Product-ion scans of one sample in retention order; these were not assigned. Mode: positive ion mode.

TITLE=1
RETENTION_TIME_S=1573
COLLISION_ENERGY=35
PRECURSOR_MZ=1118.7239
mz & rel. int. \\
485.2516 & 173 \\
486.1701 & 138 \\
503.4144 & 452 \\
620.1945 & 216 \\
647.2330 & 192 \\
794.3450 & 936 \\
884.6499 & 713 \\
938.4917 & 365 \\
956.2360 & 999 \\
1077.9414 & 982 \\

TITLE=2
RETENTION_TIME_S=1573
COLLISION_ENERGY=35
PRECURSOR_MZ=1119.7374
mz & rel. int. \\
458.6990 & 175 \\
623.1987 & 218 \\
666.9221 & 184 \\
709.3931 & 116 \\
777.2889 & 405 \\
795.1063 & 136 \\
881.4854 & 161 \\
921.3257 & 292 \\
939.3152 & 999 \\
1075.4551 & 247 \\

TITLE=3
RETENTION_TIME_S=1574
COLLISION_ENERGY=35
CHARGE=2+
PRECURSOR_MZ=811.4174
mz & rel. int. \\
666.1859 & 121 \\
680.2203 & 521 \\
680.9871 & 175 \\
722.7498 & 136 \\
736.7707 & 999 \\
737.4861 & 335 \\
788.5718 & 304 \\
1066.4701 & 85 \\
1165.5674 & 246 \\
1222.4945 & 83 \\

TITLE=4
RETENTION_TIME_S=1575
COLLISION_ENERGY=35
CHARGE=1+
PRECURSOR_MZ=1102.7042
mz & rel. int. \\
485.3505 & 107 \\
486.2073 & 200 \\
647.2499 & 204 \\
648.2694 & 249 \\
665.2319 & 742 \\
666.2294 & 999 \\
892.2295 & 126 \\
893.5236 & 99 \\
1044.5856 & 194 \\
1084.5217 & 582 \\

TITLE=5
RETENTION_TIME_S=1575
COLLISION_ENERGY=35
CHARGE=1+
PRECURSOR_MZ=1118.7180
mz & rel. int. \\
590.1223 & 201 \\
775.1066 & 165 \\
868.8546 & 939 \\
883.3292 & 997 \\
906.6207 & 999 \\
938.0439 & 566 \\
956.6740 & 856 \\
1027.9235 & 351 \\
1060.9232 & 616 \\
1099.9108 & 266 \\

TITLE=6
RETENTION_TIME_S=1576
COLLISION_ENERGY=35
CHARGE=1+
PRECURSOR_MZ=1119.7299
mz & rel. int. \\
576.2494 & 323 \\
667.4363 & 320 \\
741.3153 & 303 \\
795.2908 & 457 \\
803.2858 & 424 \\
957.4972 & 999 \\
989.4847 & 288 \\
1016.4875 & 288 \\
1075.1887 & 147 \\
1101.4313 & 836 \\

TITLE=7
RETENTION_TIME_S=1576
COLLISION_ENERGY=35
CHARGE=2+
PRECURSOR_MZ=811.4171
mz & rel. int. \\
666.2370 & 138 \\
680.2484 & 499 \\
680.9776 & 146 \\
722.9775 & 134 \\
736.7789 & 999 \\
737.5588 & 221 \\
788.5970 & 197 \\
793.5427 & 74 \\
1165.5360 & 189 \\
1222.5483 & 95 \\

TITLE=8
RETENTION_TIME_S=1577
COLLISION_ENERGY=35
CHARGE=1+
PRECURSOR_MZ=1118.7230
mz & rel. int. \\
406.9702 & 180 \\
438.4088 & 406 \\
794.1904 & 913 \\
815.2893 & 999 \\
838.6573 & 594 \\
902.0708 & 287 \\
938.3958 & 429 \\
1073.7784 & 470 \\
1074.4683 & 597 \\
1100.3997 & 251 \\

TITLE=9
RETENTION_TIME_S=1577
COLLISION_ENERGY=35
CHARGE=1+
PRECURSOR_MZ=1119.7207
mz & rel. int. \\
633.2167 & 222 \\
733.3800 & 358 \\
777.7338 & 213 \\
795.4108 & 999 \\
803.5997 & 385 \\
907.4631 & 620 \\
913.7085 & 394 \\
933.4840 & 749 \\
1075.0643 & 263 \\
1102.2400 & 343 \\

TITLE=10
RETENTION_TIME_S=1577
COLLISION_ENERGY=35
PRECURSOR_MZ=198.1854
mz & rel. int. \\
93.0569 & 412 \\
95.1053 & 551 \\
97.0221 & 999 \\
100.1121 & 267 \\
107.0893 & 587 \\
110.9971 & 384 \\
114.1206 & 318 \\
121.1394 & 585 \\
125.0811 & 200 \\
180.2094 & 245 \\

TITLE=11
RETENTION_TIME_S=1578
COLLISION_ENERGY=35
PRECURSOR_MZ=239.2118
mz & rel. int. \\
121.0192 & 150 \\
176.0886 & 141 \\
193.1356 & 271 \\
195.0551 & 117 \\
197.1377 & 186 \\
201.9861 & 108 \\
203.0864 & 297 \\
210.1618 & 100 \\
211.2278 & 420 \\
221.0962 & 999 \\

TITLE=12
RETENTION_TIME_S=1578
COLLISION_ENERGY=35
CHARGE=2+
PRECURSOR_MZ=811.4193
mz & rel. int. \\
666.2057 & 150 \\
680.2223 & 516 \\
680.9844 & 149 \\
722.8115 & 110 \\
736.7585 & 999 \\
737.4453 & 325 \\
788.5011 & 210 \\
794.0769 & 89 \\
1164.6642 & 92 \\
1165.5480 & 162 \\

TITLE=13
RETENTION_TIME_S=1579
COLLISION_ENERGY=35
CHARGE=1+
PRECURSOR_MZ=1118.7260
mz & rel. int. \\
516.0452 & 231 \\
624.3450 & 149 \\
636.1868 & 179 \\
738.1300 & 141 \\
785.9989 & 999 \\
829.9659 & 560 \\
956.1243 & 360 \\
956.7253 & 222 \\
1074.5686 & 243 \\
1082.8083 & 135 \\

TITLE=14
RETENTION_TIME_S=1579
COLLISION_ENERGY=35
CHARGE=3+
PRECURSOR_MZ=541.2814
mz & rel. int. \\
482.1025 & 17 \\
491.2944 & 145 \\
497.8045 & 30 \\
509.6965 & 88 \\
525.6495 & 53 \\
582.7647 & 26 \\
626.2275 & 14 \\
680.0413 & 63 \\
736.4996 & 999 \\
737.4676 & 18 \\

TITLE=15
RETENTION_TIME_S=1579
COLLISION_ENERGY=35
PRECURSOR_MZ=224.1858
mz & rel. int. \\
154.0816 & 21 \\
161.0209 & 34 \\
177.8851 & 70 \\
183.0393 & 308 \\
194.1996 & 21 \\
197.1689 & 36 \\
198.7831 & 25 \\
207.1354 & 999 \\
208.0642 & 295 \\
209.9537 & 49 \\

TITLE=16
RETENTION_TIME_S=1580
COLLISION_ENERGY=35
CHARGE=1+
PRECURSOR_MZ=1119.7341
mz & rel. int. \\
683.0774 & 112 \\
689.1881 & 95 \\
714.1252 & 102 \\
751.2424 & 124 \\
777.3658 & 190 \\
795.4524 & 366 \\
899.5696 & 81 \\
913.4207 & 63 \\
957.2717 & 999 \\
1057.1355 & 139 \\

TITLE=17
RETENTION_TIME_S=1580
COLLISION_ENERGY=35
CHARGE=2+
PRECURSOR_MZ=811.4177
mz & rel. int. \\
666.2347 & 144 \\
680.3693 & 635 \\
722.9810 & 164 \\
736.4108 & 218 \\
737.0319 & 999 \\
788.3057 & 135 \\
789.0974 & 86 \\
793.7573 & 157 \\
1066.4904 & 82 \\
1165.5112 & 149 \\

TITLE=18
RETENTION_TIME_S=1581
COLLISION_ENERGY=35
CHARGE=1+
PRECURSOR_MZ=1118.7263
mz & rel. int. \\
398.8353 & 230 \\
682.3525 & 617 \\
794.2024 & 627 \\
809.3068 & 403 \\
835.2009 & 507 \\
872.0420 & 454 \\
956.2987 & 532 \\
970.9786 & 418 \\
1082.2021 & 509 \\
1100.4490 & 999 \\

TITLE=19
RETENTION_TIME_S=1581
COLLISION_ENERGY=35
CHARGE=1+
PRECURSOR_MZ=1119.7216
mz & rel. int. \\
706.0188 & 316 \\
751.4105 & 524 \\
777.1071 & 351 \\
795.3841 & 967 \\
857.3193 & 312 \\
895.6550 & 348 \\
913.3146 & 370 \\
939.3706 & 281 \\
957.3569 & 999 \\
1075.2029 & 615 \\

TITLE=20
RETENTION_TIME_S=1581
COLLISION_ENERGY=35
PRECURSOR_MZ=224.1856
mz & rel. int. \\
164.1449 & 23 \\
183.0228 & 559 \\
186.9162 & 34 \\
189.0298 & 78 \\
196.0871 & 52 \\
196.9514 & 43 \\
207.1523 & 999 \\
208.1277 & 770 \\
210.2109 & 38 \\
215.0865 & 27 \\

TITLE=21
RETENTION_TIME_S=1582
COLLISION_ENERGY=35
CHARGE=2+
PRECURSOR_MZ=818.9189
mz & rel. int. \\
680.0413 & 763 \\
736.4976 & 999 \\
744.5878 & 242 \\
777.8882 & 539 \\
778.5668 & 399 \\
786.3917 & 825 \\
787.0294 & 806 \\
1065.4768 & 236 \\
1164.5151 & 566 \\
1165.5386 & 270 \\

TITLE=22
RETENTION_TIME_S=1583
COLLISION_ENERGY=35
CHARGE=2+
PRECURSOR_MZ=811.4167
mz & rel. int. \\
666.2647 & 78 \\
680.2777 & 361 \\
680.9736 & 112 \\
723.0294 & 100 \\
736.9241 & 999 \\
737.8845 & 59 \\
788.5403 & 187 \\
793.6249 & 86 \\
1165.5375 & 160 \\
1222.4963 & 72 \\

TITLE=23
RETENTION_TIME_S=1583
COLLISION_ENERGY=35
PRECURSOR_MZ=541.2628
mz & rel. int. \\
404.9337 & 96 \\
453.6635 & 83 \\
456.1489 & 94 \\
482.0591 & 131 \\
491.3276 & 999 \\
497.7523 & 212 \\
509.8062 & 673 \\
524.7667 & 78 \\
525.7061 & 503 \\
529.1880 & 82 \\

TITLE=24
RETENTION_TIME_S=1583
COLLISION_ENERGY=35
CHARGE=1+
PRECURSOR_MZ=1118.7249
mz & rel. int. \\
485.3627 & 172 \\
607.2549 & 229 \\
664.5270 & 248 \\
686.2593 & 180 \\
775.9214 & 298 \\
782.3329 & 230 \\
795.0178 & 165 \\
956.3550 & 635 \\
1049.5630 & 256 \\
1072.9674 & 999 \\

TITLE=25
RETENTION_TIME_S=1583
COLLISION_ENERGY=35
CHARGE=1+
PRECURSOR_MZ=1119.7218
mz & rel. int. \\
459.2433 & 74 \\
590.0933 & 71 \\
612.6240 & 62 \\
777.4001 & 233 \\
795.3887 & 999 \\
939.3921 & 100 \\
957.4141 & 893 \\
997.0409 & 75 \\
1075.4644 & 209 \\
1101.3003 & 182 \\

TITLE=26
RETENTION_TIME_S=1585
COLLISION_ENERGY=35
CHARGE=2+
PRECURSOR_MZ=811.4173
mz & rel. int. \\
666.1458 & 97 \\
679.8746 & 103 \\
680.5277 & 376 \\
722.7845 & 79 \\
736.9382 & 999 \\
788.5400 & 199 \\
1066.3860 & 68 \\
1164.5325 & 80 \\
1165.5349 & 142 \\
1222.5437 & 67 \\

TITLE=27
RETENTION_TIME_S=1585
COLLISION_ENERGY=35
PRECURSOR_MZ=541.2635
mz & rel. int. \\
404.9243 & 79 \\
456.2147 & 144 \\
482.0293 & 149 \\
483.8553 & 100 \\
491.3209 & 999 \\
497.7083 & 223 \\
498.3781 & 136 \\
509.7157 & 755 \\
524.8170 & 79 \\
525.5617 & 452 \\

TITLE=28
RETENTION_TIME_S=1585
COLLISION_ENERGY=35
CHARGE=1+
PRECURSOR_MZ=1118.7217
mz & rel. int. \\
441.8282 & 687 \\
671.4268 & 230 \\
760.2386 & 240 \\
851.7424 & 442 \\
956.4064 & 999 \\
962.3684 & 209 \\
1013.4128 & 462 \\
1034.6228 & 189 \\
1100.4351 & 336 \\
1101.6658 & 896 \\

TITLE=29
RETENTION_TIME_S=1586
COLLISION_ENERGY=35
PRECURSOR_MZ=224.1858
mz & rel. int. \\
161.0593 & 67 \\
168.0385 & 24 \\
178.0805 & 99 \\
182.7999 & 169 \\
189.1829 & 30 \\
192.9798 & 31 \\
196.9460 & 47 \\
207.0241 & 999 \\
208.0431 & 480 \\
215.7826 & 26 \\

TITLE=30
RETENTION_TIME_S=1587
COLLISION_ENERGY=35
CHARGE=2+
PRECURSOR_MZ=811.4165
mz & rel. int. \\
666.2274 & 139 \\
679.8071 & 104 \\
680.5455 & 637 \\
722.8121 & 140 \\
736.7876 & 999 \\
737.4684 & 345 \\
788.4141 & 254 \\
793.6470 & 106 \\
1066.4617 & 82 \\
1165.5645 & 232 \\

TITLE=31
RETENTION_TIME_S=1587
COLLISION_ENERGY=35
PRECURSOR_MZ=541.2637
mz & rel. int. \\
404.8823 & 61 \\
453.9382 & 50 \\
456.2522 & 93 \\
474.9140 & 69 \\
482.1175 & 142 \\
491.4706 & 999 \\
497.9811 & 371 \\
509.7507 & 621 \\
525.1700 & 206 \\
525.8709 & 343 \\

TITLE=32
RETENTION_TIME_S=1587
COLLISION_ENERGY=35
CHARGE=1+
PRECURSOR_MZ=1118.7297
mz & rel. int. \\
664.2986 & 430 \\
666.4728 & 346 \\
677.1975 & 495 \\
679.4949 & 326 \\
794.3174 & 498 \\
809.4100 & 487 \\
825.1967 & 512 \\
1059.8220 & 514 \\
1062.3781 & 379 \\
1100.2778 & 999 \\

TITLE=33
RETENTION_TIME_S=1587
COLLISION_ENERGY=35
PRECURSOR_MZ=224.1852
mz & rel. int. \\
154.1398 & 33 \\
178.0199 & 40 \\
183.0492 & 333 \\
189.0145 & 24 \\
196.1577 & 48 \\
197.0543 & 46 \\
199.0422 & 49 \\
207.0698 & 999 \\
208.0228 & 430 \\
210.1662 & 46 \\

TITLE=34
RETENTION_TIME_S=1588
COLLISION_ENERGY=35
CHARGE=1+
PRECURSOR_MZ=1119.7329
mz & rel. int. \\
535.6733 & 55 \\
715.3433 & 52 \\
776.8907 & 119 \\
795.2065 & 225 \\
955.6104 & 128 \\
957.3043 & 999 \\
980.1078 & 113 \\
1035.3793 & 131 \\
1063.9880 & 186 \\
1101.2876 & 206 \\

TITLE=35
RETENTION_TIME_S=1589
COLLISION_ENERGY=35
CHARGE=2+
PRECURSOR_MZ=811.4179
mz & rel. int. \\
666.3840 & 146 \\
680.2233 & 513 \\
681.0087 & 139 \\
722.7899 & 123 \\
736.7806 & 999 \\
737.4912 & 322 \\
788.5201 & 188 \\
793.6868 & 100 \\
1164.5439 & 84 \\
1165.5957 & 162 \\

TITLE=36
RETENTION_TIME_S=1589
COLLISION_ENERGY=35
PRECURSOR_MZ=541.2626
mz & rel. int. \\
404.8809 & 78 \\
456.3057 & 112 \\
482.0362 & 103 \\
483.7034 & 47 \\
491.3519 & 999 \\
497.6973 & 163 \\
498.3604 & 52 \\
504.0079 & 42 \\
509.6788 & 574 \\
525.6249 & 413 \\

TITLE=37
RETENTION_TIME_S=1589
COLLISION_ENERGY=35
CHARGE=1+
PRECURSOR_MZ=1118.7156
mz & rel. int. \\
522.7935 & 151 \\
580.9103 & 499 \\
794.2058 & 192 \\
795.1548 & 172 \\
956.3658 & 999 \\
971.6686 & 278 \\
976.2090 & 371 \\
1045.1866 & 194 \\
1074.5848 & 185 \\
1100.4730 & 193 \\

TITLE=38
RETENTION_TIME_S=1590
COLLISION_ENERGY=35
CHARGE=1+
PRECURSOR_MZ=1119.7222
mz & rel. int. \\
574.4988 & 145 \\
662.6782 & 147 \\
792.9954 & 245 \\
795.2801 & 791 \\
921.0731 & 202 \\
939.1241 & 675 \\
947.6787 & 182 \\
957.4080 & 485 \\
1057.3954 & 134 \\
1101.2112 & 999 \\

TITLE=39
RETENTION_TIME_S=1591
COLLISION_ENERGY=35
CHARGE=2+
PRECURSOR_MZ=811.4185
mz & rel. int. \\
666.2496 & 129 \\
680.2482 & 482 \\
680.9489 & 163 \\
722.8515 & 112 \\
736.7752 & 999 \\
737.4542 & 334 \\
788.3786 & 173 \\
1164.5431 & 93 \\
1165.6115 & 196 \\
1222.5415 & 87 \\

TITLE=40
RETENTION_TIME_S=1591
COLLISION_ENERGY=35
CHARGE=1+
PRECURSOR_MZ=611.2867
mz & rel. int. \\
195.1104 & 135 \\
397.2725 & 340 \\
398.2515 & 575 \\
399.2495 & 722 \\
437.1672 & 108 \\
438.1681 & 102 \\
448.3071 & 189 \\
449.2542 & 618 \\
450.2118 & 999 \\
579.2706 & 481 \\

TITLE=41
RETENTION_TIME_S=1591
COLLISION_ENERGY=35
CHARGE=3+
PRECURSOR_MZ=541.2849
mz & rel. int. \\
456.1797 & 14 \\
481.8668 & 16 \\
491.3480 & 136 \\
497.8152 & 28 \\
509.7004 & 70 \\
525.5472 & 72 \\
626.3480 & 14 \\
680.0627 & 47 \\
736.4901 & 999 \\
737.4949 & 18 \\

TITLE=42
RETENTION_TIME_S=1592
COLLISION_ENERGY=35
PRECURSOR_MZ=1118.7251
mz & rel. int. \\
546.8306 & 139 \\
581.1028 & 303 \\
776.4494 & 342 \\
794.5114 & 575 \\
850.9601 & 234 \\
882.2968 & 299 \\
908.5427 & 999 \\
920.5793 & 167 \\
1055.3120 & 317 \\
1100.6111 & 327 \\

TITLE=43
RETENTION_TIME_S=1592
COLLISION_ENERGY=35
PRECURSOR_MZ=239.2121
mz & rel. int. \\
133.1286 & 587 \\
177.0923 & 397 \\
194.1705 & 550 \\
195.1198 & 999 \\
197.2014 & 449 \\
198.1106 & 591 \\
203.0695 & 390 \\
208.2273 & 400 \\
211.0947 & 991 \\
221.2682 & 630 \\

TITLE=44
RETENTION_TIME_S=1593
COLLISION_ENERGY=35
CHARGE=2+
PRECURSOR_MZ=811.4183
mz & rel. int. \\
666.2256 & 91 \\
680.3640 & 507 \\
723.0996 & 96 \\
736.9168 & 999 \\
788.5323 & 209 \\
793.5492 & 88 \\
1066.4290 & 63 \\
1164.4935 & 82 \\
1165.4987 & 147 \\
1222.5623 & 63 \\

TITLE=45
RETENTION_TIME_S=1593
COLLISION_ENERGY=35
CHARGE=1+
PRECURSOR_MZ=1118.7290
mz & rel. int. \\
504.3427 & 113 \\
673.3364 & 148 \\
878.3217 & 475 \\
920.6794 & 176 \\
938.5470 & 286 \\
956.3915 & 999 \\
1058.6501 & 59 \\
1072.3356 & 142 \\
1074.0674 & 282 \\
1100.0229 & 518 \\

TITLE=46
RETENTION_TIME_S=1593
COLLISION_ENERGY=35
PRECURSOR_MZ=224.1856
mz & rel. int. \\
178.1570 & 83 \\
183.0366 & 143 \\
187.0877 & 41 \\
188.1870 & 38 \\
196.0988 & 76 \\
196.9517 & 56 \\
199.0780 & 54 \\
207.1527 & 999 \\
208.0790 & 418 \\
210.1791 & 43 \\

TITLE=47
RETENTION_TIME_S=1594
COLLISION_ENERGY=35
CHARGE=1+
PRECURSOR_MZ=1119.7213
mz & rel. int. \\
615.5176 & 147 \\
676.2949 & 124 \\
713.3457 & 340 \\
735.4116 & 116 \\
746.7079 & 156 \\
795.0193 & 465 \\
939.1290 & 247 \\
957.4136 & 999 \\
1075.8105 & 343 \\
1101.3329 & 509 \\

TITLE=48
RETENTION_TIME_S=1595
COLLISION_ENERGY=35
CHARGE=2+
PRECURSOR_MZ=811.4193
mz & rel. int. \\
666.1428 & 154 \\
680.2093 & 530 \\
680.9859 & 143 \\
722.7507 & 157 \\
736.7934 & 999 \\
737.4766 & 412 \\
788.5043 & 260 \\
793.6985 & 139 \\
1165.5239 & 237 \\
1222.4482 & 92 \\

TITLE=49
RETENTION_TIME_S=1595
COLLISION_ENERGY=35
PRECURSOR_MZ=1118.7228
mz & rel. int. \\
485.9736 & 530 \\
669.3683 & 842 \\
776.2221 & 664 \\
898.5396 & 727 \\
902.4364 & 632 \\
926.4413 & 551 \\
938.1030 & 532 \\
956.3546 & 447 \\
981.6956 & 717 \\
1037.6910 & 999 \\

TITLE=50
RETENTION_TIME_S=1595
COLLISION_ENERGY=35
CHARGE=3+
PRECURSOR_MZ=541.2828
mz & rel. int. \\
456.3369 & 13 \\
481.9808 & 12 \\
491.3285 & 131 \\
497.7382 & 23 \\
509.6494 & 85 \\
525.6949 & 52 \\
582.6048 & 16 \\
680.0045 & 53 \\
736.5257 & 999 \\
737.4835 & 11 \\

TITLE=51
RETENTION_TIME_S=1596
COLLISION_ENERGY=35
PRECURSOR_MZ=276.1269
mz & rel. int. \\
156.0159 & 266 \\
212.2368 & 328 \\
230.1950 & 422 \\
232.0612 & 465 \\
233.0538 & 170 \\
235.0277 & 191 \\
244.1104 & 233 \\
247.9532 & 460 \\
258.1158 & 999 \\
266.8185 & 478 \\

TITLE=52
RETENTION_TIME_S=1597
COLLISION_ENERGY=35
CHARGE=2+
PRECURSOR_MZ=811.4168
mz & rel. int. \\
666.2104 & 123 \\
680.2037 & 411 \\
680.8286 & 151 \\
722.8320 & 125 \\
736.7619 & 999 \\
737.4898 & 318 \\
788.3271 & 147 \\
793.9467 & 103 \\
1164.4143 & 102 \\
1165.4939 & 183 \\

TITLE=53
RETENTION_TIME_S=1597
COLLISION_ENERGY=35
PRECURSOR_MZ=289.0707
mz & rel. int. \\
145.0965 & 55 \\
153.0817 & 292 \\
163.0328 & 999 \\
179.1035 & 249 \\
187.1498 & 28 \\
205.1259 & 39 \\
229.0270 & 22 \\
246.9948 & 27 \\
253.1168 & 53 \\
271.0769 & 226 \\

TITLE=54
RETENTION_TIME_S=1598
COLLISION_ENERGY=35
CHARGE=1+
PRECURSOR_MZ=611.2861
mz & rel. int. \\
195.0730 & 106 \\
397.2399 & 354 \\
398.2140 & 613 \\
399.2158 & 767 \\
437.1554 & 87 \\
438.1375 & 105 \\
448.1857 & 185 \\
449.1828 & 600 \\
450.2683 & 999 \\
579.2375 & 449 \\

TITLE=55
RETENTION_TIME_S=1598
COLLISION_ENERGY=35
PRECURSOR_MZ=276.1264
mz & rel. int. \\
87.9655 & 80 \\
162.9382 & 142 \\
178.2260 & 111 \\
210.2346 & 153 \\
212.2036 & 88 \\
214.0498 & 113 \\
230.2661 & 219 \\
240.1923 & 97 \\
258.1911 & 999 \\
266.7902 & 114 \\

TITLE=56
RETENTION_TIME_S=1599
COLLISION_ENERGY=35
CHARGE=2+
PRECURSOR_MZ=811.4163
mz & rel. int. \\
666.2154 & 150 \\
680.2152 & 467 \\
680.8433 & 194 \\
722.7981 & 184 \\
736.7750 & 999 \\
737.4805 & 353 \\
788.4932 & 306 \\
794.0714 & 92 \\
1164.4663 & 99 \\
1165.4729 & 219 \\

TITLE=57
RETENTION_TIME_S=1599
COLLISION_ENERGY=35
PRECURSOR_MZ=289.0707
mz & rel. int. \\
145.1327 & 55 \\
153.1093 & 297 \\
161.2013 & 26 \\
163.0835 & 999 \\
179.0361 & 245 \\
187.0665 & 39 \\
205.1284 & 38 \\
247.0749 & 30 \\
253.1499 & 55 \\
271.0589 & 240 \\

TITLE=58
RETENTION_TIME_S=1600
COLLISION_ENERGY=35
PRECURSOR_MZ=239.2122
mz & rel. int. \\
89.0976 & 138 \\
193.0465 & 122 \\
195.2114 & 211 \\
196.1483 & 244 \\
197.2473 & 639 \\
203.1262 & 241 \\
209.1746 & 172 \\
211.0878 & 205 \\
212.1773 & 120 \\
221.1366 & 999 \\

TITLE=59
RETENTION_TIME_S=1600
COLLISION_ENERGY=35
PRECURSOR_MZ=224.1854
mz & rel. int. \\
180.1629 & 40 \\
182.9711 & 629 \\
192.1472 & 41 \\
196.0346 & 36 \\
196.9955 & 88 \\
201.0045 & 45 \\
206.0753 & 112 \\
207.0750 & 999 \\
208.0869 & 739 \\
210.0259 & 90 \\

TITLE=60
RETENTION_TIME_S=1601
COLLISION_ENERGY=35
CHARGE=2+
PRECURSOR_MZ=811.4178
mz & rel. int. \\
666.2182 & 158 \\
680.2349 & 539 \\
680.9717 & 131 \\
722.9781 & 158 \\
736.7589 & 999 \\
737.4781 & 349 \\
788.6895 & 257 \\
793.3234 & 100 \\
794.0460 & 99 \\
1165.4702 & 213 \\

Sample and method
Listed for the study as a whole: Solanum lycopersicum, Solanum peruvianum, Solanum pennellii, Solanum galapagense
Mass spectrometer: LTQ-FT (Thermo Fisher Scientific)
Sample: tissue: fruit; cultivar: Micro-Tom; organism: Solanum lycopersicum
Title: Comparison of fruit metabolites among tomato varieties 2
